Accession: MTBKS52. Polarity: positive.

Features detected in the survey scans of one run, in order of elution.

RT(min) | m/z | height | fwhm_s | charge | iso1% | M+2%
13.71 | 747.559 | 7.1e0 | 3 | - | - | -
13.72 | 143.965 | 4.5e1 | 6 | - | - | -
13.72 | 483.276 | 3.4e1 | 7 | - | - | -
13.72 | 448.255 | 1.7e1 | 6 | - | - | -
13.73 | 336.334 | 4.9e1 | 9 | - | - | -
13.73 | 270.100 | 2.6e1 | 4 | - | - | -
13.73 | 165.992 | 1.6e1 | 4 | - | - | -
13.73 | 290.616 | 1.3e1 | 4 | - | - | -
13.73 | 101.011 | 1.2e1 | 3 | - | - | -
13.74 | 113.018 | 3.1e1 | 17 | - | - | -
13.76 | 541.175 | 1.5e1 | 4 | - | - | -
13.76 | 117.960 | 1.0e1 | 3 | - | - | -
13.77 | 545.383 | 2.1e1 | 9 | - | - | -
13.77 | 100.965 | 9.7e0 | 2 | - | - | -
13.77 | 483.282 | 2.5e1 | 4 | - | - | -
13.77 | 702.531 | 1.4e1 | 4 | - | - | -
13.77 | 182.191 | 9.1e0 | 2 | - | - | -
13.78 | 101.075 | 2.1e1 | 8 | - | - | -
13.78 | 113.967 | 1.6e1 | 10 | - | - | -
13.79 | 182.969 | 3.6e1 | 5 | - | - | -
13.79 | 186.985 | 3.4e1 | 3 | - | - | -
13.79 | 100.014 | 2.0e1 | 21 | - | - | -
13.79 | 125.975 | 9.6e0 | 5 | - | - | -
13.79 | 473.351 | 9.1e0 | 4 | - | - | -
13.80 | 223.991 | 2.4e1 | 3 | - | - | -
13.80 | 707.485 | 8.1e0 | 9 | - | - | -
13.81 | 140.998 | 3.3e1 | 8 | - | - | -
13.82 | 114.015 | 8.1e0 | 8 | - | - | -
13.82 | 927.269 | 6.1e0 | 3 | - | - | -
13.84 | 563.394 | 9.1e0 | 3 | - | - | -
13.85 | 101.514 | 9.0e0 | 6 | - | - | -
13.85 | 418.241 | 7.1e0 | 3 | - | - | -
13.86 | 435.255 | 7.1e0 | 4 | - | - | -
13.86 | 457.246 | 7.1e0 | 3 | - | - | -
13.87 | 142.991 | 1.9e1 | 4 | - | - | -
13.87 | 138.978 | 1.6e1 | 6 | - | - | -
13.87 | 570.470 | 1.3e1 | 3 | - | - | -
13.87 | 313.908 | 1.2e1 | 4 | - | - | -
13.87 | 282.926 | 7.1e0 | 4 | - | - | -
13.88 | 115.967 | 3.0e1 | 21 | - | - | -
13.88 | 702.534 | 1.5e1 | 5 | - | - | -
13.89 | 286.910 | 1.0e1 | 4 | - | - | -
13.89 | 185.988 | 6.1e0 | 5 | - | - | -
13.90 | 408.377 | 1.4e1 | 4 | - | - | -
13.91 | 284.914 | 1.9e1 | 7 | - | - | -
13.91 | 125.975 | 1.4e1 | 7 | - | - | -
13.92 | 113.019 | 3.4e1 | 11 | - | - | -
13.92 | 417.251 | 2.3e1 | 3 | - | - | -
13.93 | 165.994 | 1.2e1 | 6 | - | - | -
13.94 | 101.015 | 6.9e0 | 4 | - | - | -
13.94 | 245.887 | 1.9e1 | 4 | - | - | -
13.94 | 550.406 | 9.2e0 | 3 | - | - | -
13.95 | 182.969 | 4.4e1 | 10 | - | - | -
13.96 | 113.971 | 1.8e1 | 5 | - | - | -
13.97 | 417.253 | 2.3e1 | 5 | - | - | -
13.97 | 154.974 | 2.0e1 | 2 | - | - | -
13.97 | 101.011 | 9.1e0 | 8 | - | - | -
13.98 | 658.500 | 1.3e1 | 4 | - | - | -
13.98 | 117.968 | 1.2e1 | 5 | - | - | -
13.99 | 243.890 | 4.8e1 | 19 | - | - | -
13.99 | 141.000 | 3.7e1 | 13 | - | - | -
13.99 | 112.520 | 3.3e1 | 25 | - | - | -
13.99 | 141.965 | 3.7e1 | 4 | - | - | -
13.99 | 110.022 | 2.6e1 | 10 | - | - | -
13.99 | 223.990 | 2.1e1 | 4 | - | - | -
14.00 | 113.962 | 1.3e1 | 5 | - | - | -
14.01 | 142.999 | 1.6e1 | 2 | - | - | -
14.01 | 702.551 | 1.2e1 | 7 | - | - | -
14.02 | 141.990 | 3.4e1 | 8 | - | - | -
14.02 | 614.472 | 1.3e1 | 3 | - | - | -
14.03 | 165.996 | 1.7e1 | 4 | - | - | -
14.04 | 144.989 | 1.5e1 | 9 | - | - | -
14.04 | 599.403 | 1.0e1 | 4 | - | - | -
14.04 | 575.418 | 9.6e0 | 7 | - | - | -
14.05 | 377.340 | 7.1e0 | 5 | - | - | -
14.05 | 113.965 | 1.6e1 | 6 | - | - | -
14.05 | 114.017 | 1.2e1 | 7 | - | - | -
14.06 | 578.188 | 1.3e1 | 3 | - | - | -
14.06 | 480.452 | 7.1e0 | 5 | - | - | -
14.06 | 156.991 | 6.8e0 | 4 | - | - | -
14.07 | 158.968 | 1.1e1 | 5 | - | - | -
14.07 | 137.969 | 8.1e0 | 3 | - | - | -
14.07 | 592.562 | 6.1e0 | 5 | - | - | -
14.08 | 541.201 | 2.7e1 | 2 | - | - | -
14.08 | 452.406 | 1.6e1 | 3 | - | - | -
14.09 | 337.279 | 3.4e1 | 11 | - | - | -
14.09 | 284.922 | 2.3e1 | 5 | - | - | -
14.09 | 142.994 | 1.5e1 | 4 | - | - | -
14.09 | 125.968 | 7.7e0 | 9 | - | - | -
14.10 | 144.983 | 1.0e1 | 4 | - | - | -
14.10 | 112.520 | 3.2e1 | 33 | - | - | -
14.10 | 195.996 | 6.1e0 | 4 | - | - | -
14.11 | 538.196 | 8.1e0 | 3 | - | - | -
14.11 | 149.025 | 7.1e0 | 7 | - | - | -
14.11 | 687.114 | 7.1e0 | 4 | - | - | -
14.12 | 333.152 | 2.9e1 | 5 | - | - | -
14.12 | 746.559 | 1.7e1 | 7 | - | - | -
14.12 | 487.368 | 1.3e1 | 5 | - | - | -
14.12 | 109.108 | 1.0e1 | 5 | - | - | -
14.12 | 338.279 | 7.4e0 | 2 | - | - | -
14.13 | 537.201 | 1.6e1 | 5 | - | - | -
14.13 | 466.428 | 1.0e1 | 5 | - | - | -
14.13 | 109.104 | 8.1e0 | 5 | - | - | -
14.13 | 102.130 | 7.1e0 | 3 | - | - | -
14.14 | 184.992 | 5.2e1 | 9 | - | - | -
14.14 | 542.183 | 1.6e1 | 4 | - | - | -
14.14 | 422.377 | 1.2e1 | 6 | - | - | -
14.14 | 140.958 | 7.6e0 | 7 | - | - | -
14.15 | 261.230 | 1.8e1 | 4 | - | - | -
14.15 | 291.608 | 9.4e0 | 9 | - | - | -
14.16 | 965.543 | 2.5e1 | 9 | - | - | -
14.16 | 223.993 | 2.1e1 | 3 | - | - | -
14.16 | 313.915 | 7.1e0 | 6 | - | - | -
14.16 | 617.400 | 6.1e0 | 5 | - | - | -
14.16 | 101.074 | 2.5e1 | 21 | - | - | -
14.16 | 101.012 | 1.3e1 | 6 | - | - | -
14.17 | 506.262 | 2.8e1 | 4 | - | - | -
14.17 | 137.971 | 1.1e1 | 5 | - | - | -
14.17 | 155.008 | 8.1e0 | 4 | - | - | -
14.18 | 543.173 | 7.1e0 | 3 | - | - | -
14.19 | 641.117 | 1.2e1 | 3 | - | - | -
14.20 | 243.891 | 3.8e1 | 5 | - | - | -
14.20 | 498.325 | 1.4e1 | 5 | - | - | -
14.20 | 142.995 | 1.3e1 | 3 | - | - | -
14.21 | 526.442 | 2.3e1 | 6 | - | - | -
14.21 | 536.191 | 1.7e1 | 5 | - | - | -
14.21 | 728.505 | 3.8e1 | 6 | 1 | 63 | -
14.21 | 570.453 | 1.6e1 | 4 | - | - | -
14.22 | 100.014 | 1.7e1 | 10 | - | - | -
14.23 | 734.460 | 4.6e1 | 9 | - | - | -
14.23 | 610.634 | 6.1e0 | 5 | - | - | -
14.24 | 497.326 | 4.1e1 | 7 | - | - | -
14.24 | 141.960 | 2.1e1 | 6 | - | - | -
14.24 | 813.395 | 1.7e1 | 5 | - | - | -
14.25 | 140.999 | 4.5e1 | 9 | - | - | -
14.25 | 639.130 | 2.3e1 | 6 | - | - | -
14.25 | 290.613 | 2.0e1 | 7 | - | - | -
14.25 | 433.251 | 1.8e1 | 7 | - | - | -
14.25 | 100.963 | 9.1e0 | 4 | - | - | -
14.26 | 355.289 | 3.3e1 | 9 | - | - | -
14.26 | 384.699 | 2.0e1 | 7 | - | - | -
14.26 | 382.245 | 9.1e0 | 3 | - | - | -
14.26 | 304.977 | 8.1e0 | 3 | - | - | -
14.27 | 672.436 | 3.4e1 | 4 | - | - | -
14.27 | 507.255 | 1.8e1 | 2 | - | - | -
14.27 | 144.982 | 1.6e1 | 5 | - | - | -
14.27 | 271.201 | 1.5e1 | 5 | - | - | -
14.27 | 269.099 | 1.3e1 | 5 | - | - | -
14.27 | 263.242 | 4.7e1 | 8 | - | - | -
14.28 | 483.283 | 3.4e1 | 7 | - | - | -
14.28 | 618.431 | 2.1e1 | 7 | - | - | -
14.28 | 543.212 | 1.8e1 | 3 | - | - | -
14.28 | 241.889 | 1.5e1 | 3 | - | - | -
14.28 | 352.315 | 1.2e1 | 4 | - | - | -
14.28 | 113.963 | 8.1e0 | 6 | - | - | -
14.28 | 125.970 | 6.8e0 | 6 | - | - | -
14.29 | 615.413 | 4.3e1 | 6 | - | - | -
14.29 | 580.218 | 1.3e1 | 4 | - | - | -
14.29 | 575.423 | 1.1e1 | 5 | - | - | -
14.31 | 111.524 | 5.3e1 | 45 | - | - | -
14.31 | 244.895 | 1.3e1 | 4 | - | - | -
14.31 | 574.419 | 1.3e1 | 5 | - | - | -
14.31 | 144.990 | 1.1e1 | 3 | - | - | -
14.31 | 688.115 | 7.1e0 | 4 | - | - | -
14.32 | 478.434 | 1.1e1 | 4 | - | - | -
14.32 | 312.264 | 2.0e1 | 4 | - | - | -
14.32 | 464.436 | 8.1e0 | 7 | - | - | -
14.32 | 646.615 | 6.1e0 | 6 | - | - | -
14.33 | 542.199 | 2.2e1 | 4 | - | - | -
14.33 | 967.570 | 1.9e1 | 2 | - | - | -
14.33 | 685.110 | 1.4e1 | 3 | - | - | -
14.34 | 540.212 | 3.6e1 | 5 | - | - | -
14.34 | 578.201 | 1.7e1 | 5 | - | - | -
14.34 | 271.600 | 1.0e1 | 5 | - | - | -
14.35 | 115.969 | 1.9e1 | 4 | - | - | -
14.35 | 100.012 | 1.8e1 | 6 | - | - | -
14.35 | 383.266 | 1.2e1 | 2 | - | - | -
14.36 | 291.617 | 2.0e1 | 8 | - | - | -
14.36 | 443.346 | 1.5e1 | 4 | - | - | -
14.36 | 480.458 | 1.1e1 | 7 | - | - | -
14.36 | 550.535 | 1.0e1 | 6 | - | - | -
14.37 | 485.292 | 4.5e1 | 6 | - | - | -
14.37 | 101.013 | 1.2e1 | 6 | - | - | -
14.37 | 149.031 | 9.1e0 | 4 | - | - | -
14.37 | 711.197 | 7.1e0 | 4 | - | - | -
14.38 | 271.103 | 3.3e1 | 10 | - | - | -
14.38 | 290.616 | 2.2e1 | 8 | - | - | -
14.38 | 110.021 | 1.8e1 | 17 | - | - | -
14.38 | 506.258 | 1.8e1 | 3 | - | - | -
14.38 | 143.001 | 1.5e1 | 5 | - | - | -
14.38 | 927.241 | 6.1e0 | 4 | - | - | -
14.39 | 101.511 | 1.4e1 | 18 | - | - | -
14.39 | 613.231 | 6.1e0 | 5 | - | - | -
14.40 | 113.018 | 3.3e1 | 25 | - | - | -
14.40 | 182.968 | 2.9e1 | 8 | - | - | -
14.40 | 117.963 | 1.0e1 | 2 | - | - | -
14.40 | 1025.490 | 9.1e0 | 6 | - | - | -
14.41 | 284.917 | 2.3e1 | 10 | - | - | -
14.41 | 538.521 | 1.2e1 | 4 | - | - | -
14.41 | 239.241 | 1.1e1 | 7 | - | - | -
